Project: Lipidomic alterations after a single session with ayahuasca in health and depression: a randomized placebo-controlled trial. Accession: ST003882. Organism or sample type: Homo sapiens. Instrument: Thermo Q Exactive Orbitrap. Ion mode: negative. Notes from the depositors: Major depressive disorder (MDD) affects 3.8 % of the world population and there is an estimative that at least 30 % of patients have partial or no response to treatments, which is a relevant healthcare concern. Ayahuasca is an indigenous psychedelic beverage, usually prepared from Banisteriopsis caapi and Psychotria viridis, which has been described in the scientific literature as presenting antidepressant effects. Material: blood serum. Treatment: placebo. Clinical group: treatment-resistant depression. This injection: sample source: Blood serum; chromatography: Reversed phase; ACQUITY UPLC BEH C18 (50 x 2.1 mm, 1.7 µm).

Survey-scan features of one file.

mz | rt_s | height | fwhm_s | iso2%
189.0073 | 210 | 1.6e5 | 18 | -
219.9991 | 210 | 1.2e5 | 18 | -
412.9373 | 210 | 7.3e4 | 15 | -
157.9941 | 210 | 7.0e4 | 37 | -
365.0315 | 211 | 2.4e5 | 18 | -
428.9150 | 211 | 1.1e5 | 26 | -
392.8927 | 211 | 1.1e5 | 15 | -
125.9000 | 211 | 1.1e5 | 12 | -
353.9290 | 211 | 9.3e4 | 33 | -
290.9060 | 211 | 8.9e4 | 107 | -
113.0609 | 211 | 7.8e4 | 13 | -
418.9544 | 211 | 7.6e4 | 18 | -
213.1136 | 211 | 7.2e4 | 9 | -
416.9741 | 211 | 8.4e4 | 12 | -
157.0505 | 211 | 7.6e4 | 43 | -
203.9908 | 212 | 1.9e5 | 45 | -
216.9170 | 212 | 1.9e5 | 7 | -
315.9158 | 212 | 8.5e4 | 40 | -
378.9850 | 213 | 1.5e5 | 27 | -
468.8366 | 213 | 7.4e4 | 71 | -
469.8854 | 213 | 2.9e5 | 108 | -
194.9557 | 213 | 2.4e5 | 56 | -
209.9341 | 213 | 2.3e5 | 129 | -
216.9203 | 213 | 1.7e5 | 15 | -
140.9736 | 213 | 9.8e4 | 13 | -
206.9804 | 213 | 9.7e4 | 30 | -
223.7982 | 213 | 7.9e4 | 35 | -
258.9162 | 213 | 7.3e4 | 10 | -
282.2523 | 213 | 6.9e4 | 4 | -
346.8786 | 214 | 4.2e5 | 142 | -
217.0904 | 214 | 1.6e5 | 8 | -
387.0260 | 214 | 9.6e4 | 18 | -
332.8837 | 215 | 7.3e4 | 7 | -
259.1188 | 215 | 7.1e4 | 5 | -
153.0920 | 215 | 6.7e4 | 5 | -
345.1554 | 215 | 6.7e4 | 27 | -
125.9002 | 216 | 1.2e5 | 17 | -
190.8946 | 216 | 1.6e5 | 40 | -
442.8666 | 216 | 1.5e5 | 77 | -
201.0160 | 216 | 1.2e5 | 10 | -
301.0107 | 216 | 1.1e5 | 31 | -
357.1918 | 216 | 7.5e4 | 31 | -
271.9258 | 216 | 7.0e4 | 18 | -
315.9273 | 217 | 3.9e5 | 165 | -
305.2486 | 217 | 3.4e5 | 7 | -
442.9796 | 217 | 1.3e5 | 30 | -
249.1497 | 217 | 7.3e4 | 15 | -
348.8756 | 218 | 1.9e5 | 70 | -
273.1345 | 218 | 9.6e4 | 78 | -
142.9098 | 218 | 8.4e4 | 17 | -
467.2863 | 218 | 6.8e4 | 9 | -
257.1030 | 218 | 6.8e4 | 14 | -
141.0113 | 219 | 2.4e5 | 12 | -
550.8399 | 219 | 7.1e4 | 70 | -
236.9531 | 219 | 1.3e5 | 68 | -
471.8826 | 219 | 6.6e4 | 34 | -
364.9280 | 221 | 1.1e5 | 34 | -
436.8585 | 221 | 7.1e4 | 8 | -
146.9598 | 222 | 1.3e5 | 15 | -
139.0231 | 222 | 7.9e4 | 46 | -
274.8794 | 222 | 7.8e4 | 43 | -
243.1601 | 222 | 7.6e4 | 4 | -
286.9507 | 222 | 7.5e4 | 7 | -
470.8852 | 223 | 9.3e4 | 75 | -
211.9313 | 223 | 9.0e4 | 126 | -
494.8280 | 223 | 7.8e4 | 12 | -
279.0392 | 224 | 7.3e4 | 6 | -
257.1397 | 224 | 8.5e4 | 5 | -
543.2970 | 226 | 1.1e5 | 7 | -
141.0245 | 226 | 1.1e5 | 20 | -
418.9543 | 226 | 7.8e4 | 9 | -
122.0248 | 226 | 7.2e4 | 26 | -
329.1606 | 226 | 6.7e4 | 25 | -
401.2180 | 227 | 1.1e5 | 35 | -
221.8003 | 227 | 7.0e4 | 29 | -
171.0663 | 228 | 7.7e4 | 64 | -
183.0047 | 228 | 6.7e4 | 10 | -
136.8630 | 229 | 6.9e4 | 12 | -
127.9966 | 230 | 6.7e4 | 24 | -
140.9727 | 230 | 1.2e5 | 12 | -
125.0431 | 230 | 7.2e4 | 26 | -
173.1044 | 230 | 7.2e4 | 31 | -
387.2027 | 230 | 7.0e4 | 15 | -
149.0607 | 231 | 8.8e4 | 24 | -
201.0159 | 231 | 8.2e4 | 32 | -
347.8782 | 232 | 1.2e5 | 40 | -
817.5794 | 232 | 7.5e4 | 14 | -
172.9656 | 232 | 6.9e4 | 12 | -
125.9000 | 233 | 1.2e5 | 20 | -
136.9359 | 234 | 7.7e4 | 18 | -
254.9068 | 234 | 6.8e4 | 26 | -
229.1443 | 235 | 8.6e4 | 41 | -
376.8914 | 235 | 7.9e4 | 73 | -
397.9309 | 235 | 9.4e4 | 8 | -
355.0107 | 235 | 8.1e4 | 54 | -
413.2220 | 236 | 3.7e5 | 6 | -
289.9086 | 236 | 1.5e5 | 85 | -
572.8051 | 236 | 1.0e5 | 22 | -
419.2392 | 236 | 9.5e4 | 7 | -
444.8636 | 236 | 7.8e4 | 48 | -
418.9130 | 236 | 7.4e4 | 32 | -
188.9719 | 236 | 6.6e4 | 9 | -
188.8976 | 237 | 1.9e5 | 130 | -
336.8937 | 237 | 1.3e5 | 26 | -
169.0170 | 237 | 7.1e4 | 54 | -
286.9509 | 237 | 6.7e4 | 29 | -
270.8986 | 238 | 1.2e5 | 136 | -
332.8838 | 238 | 8.0e4 | 67 | -
255.2190 | 238 | 1.5e5 | 6 | -
146.9600 | 238 | 1.2e5 | 35 | -
140.9722 | 238 | 1.2e5 | 4 | -
495.2250 | 238 | 9.4e4 | 6 | -
169.1234 | 239 | 6.5e4 | 7 | -
467.3121 | 240 | 2.6e5 | 10 | -
256.9580 | 240 | 8.9e4 | 86 | -
295.9202 | 241 | 2.0e5 | 140 | -
494.8280 | 241 | 7.6e4 | 18 | -
424.8561 | 242 | 1.1e5 | 43 | -
113.0609 | 242 | 1.0e5 | 35 | -
111.0200 | 243 | 8.0e4 | 43 | -
183.0047 | 244 | 6.9e4 | 15 | -
141.0118 | 244 | 2.3e5 | 18 | -
512.8386 | 246 | 1.0e5 | 64 | -
125.9003 | 246 | 1.0e5 | 4 | -
534.8204 | 247 | 8.2e4 | 17 | -
358.9515 | 249 | 7.4e4 | 13 | -
123.0564 | 249 | 7.6e4 | 25 | -
300.9121 | 249 | 7.6e4 | 20 | -
188.0104 | 249 | 7.0e4 | 13 | -
141.0245 | 250 | 9.9e4 | 14 | -
376.9439 | 250 | 6.6e4 | 4 | -
256.9194 | 251 | 1.4e5 | 122 | -
172.1061 | 251 | 7.3e4 | 49 | -
117.0558 | 251 | 6.9e4 | 25 | -
357.1918 | 252 | 7.2e4 | 23 | -
520.2423 | 252 | 6.9e4 | 7 | -
116.0798 | 252 | 6.6e4 | 68 | -
145.0870 | 252 | 1.0e5 | 19 | -
131.0614 | 252 | 8.3e4 | 43 | -
217.0876 | 253 | 1.3e5 | 10 | -
817.5794 | 253 | 7.2e4 | 16 | -
136.8631 | 253 | 7.0e4 | 17 | -
186.1136 | 254 | 8.2e4 | 39 | -
243.1602 | 254 | 7.8e4 | 26 | -
194.9400 | 254 | 6.8e4 | 65 | -
359.2074 | 255 | 7.3e4 | 9 | -
140.9737 | 255 | 1.1e5 | 7 | -
410.1620 | 255 | 6.9e4 | 15 | -
167.0714 | 256 | 7.7e4 | 27 | -
142.9098 | 256 | 7.1e4 | 27 | -
367.8857 | 256 | 6.6e4 | 7 | -
141.0112 | 258 | 2.5e5 | 16 | -
146.9602 | 258 | 1.3e5 | 26 | -
125.9001 | 258 | 1.2e5 | 12 | -
254.9067 | 258 | 8.3e4 | 12 | -
290.9060 | 258 | 8.8e4 | 21 | -
157.9941 | 258 | 6.6e4 | 29 | -
329.1605 | 259 | 7.2e4 | 14 | -
415.2338 | 259 | 6.9e4 | 17 | -
145.0982 | 259 | 6.6e4 | 10 | -
217.0137 | 260 | 2.6e5 | 9 | -
293.9454 | 260 | 8.7e4 | 18 | -
184.0979 | 260 | 7.8e4 | 17 | -
140.9716 | 261 | 1.3e5 | 10 | -
216.9192 | 261 | 1.2e5 | 10 | -
435.8608 | 261 | 9.3e4 | 32 | -
331.2645 | 262 | 2.2e5 | 6 | -
130.9922 | 262 | 1.4e5 | 114 | -
271.1189 | 262 | 8.6e4 | 66 | -
471.2819 | 262 | 7.7e4 | 11 | -
278.0007 | 263 | 3.1e5 | 125 | -
127.0765 | 263 | 7.9e4 | 51 | -
328.9589 | 263 | 2.8e5 | 207 | -
445.2555 | 263 | 1.2e5 | 7 | -
355.0105 | 263 | 1.2e5 | 7 | -
314.8735 | 263 | 8.3e4 | 21 | -
285.2072 | 263 | 6.6e4 | 6 | -
439.2378 | 264 | 2.8e5 | 6 | -
217.0129 | 264 | 2.5e5 | 10 | -
307.9931 | 264 | 2.1e5 | 179 | -
419.2832 | 264 | 7.9e4 | 5 | -
455.2138 | 264 | 7.8e4 | 4 | -
343.1760 | 264 | 7.1e4 | 28 | -
141.0112 | 265 | 2.6e5 | 12 | -
125.9001 | 265 | 1.2e5 | 29 | -
216.9157 | 265 | 9.8e4 | 5 | -
243.1601 | 265 | 8.6e4 | 43 | -
376.9439 | 265 | 7.4e4 | 10 | -
319.0337 | 266 | 6.5e4 | 24 | -
418.9132 | 266 | 8.3e4 | 28 | -
375.2026 | 266 | 7.4e4 | 11 | -
136.8631 | 266 | 6.8e4 | 12 | -
141.0124 | 267 | 1.6e5 | 4 | -
216.9882 | 267 | 1.0e5 | 4 | -
215.1652 | 267 | 7.1e4 | 25 | -
618.2986 | 267 | 6.9e4 | 17 | -
352.9487 | 269 | 1.1e5 | 65 | -
117.0557 | 269 | 7.9e4 | 10 | -
141.0225 | 270 | 2.5e5 | 135 | -
217.0130 | 270 | 2.5e5 | 22 | -
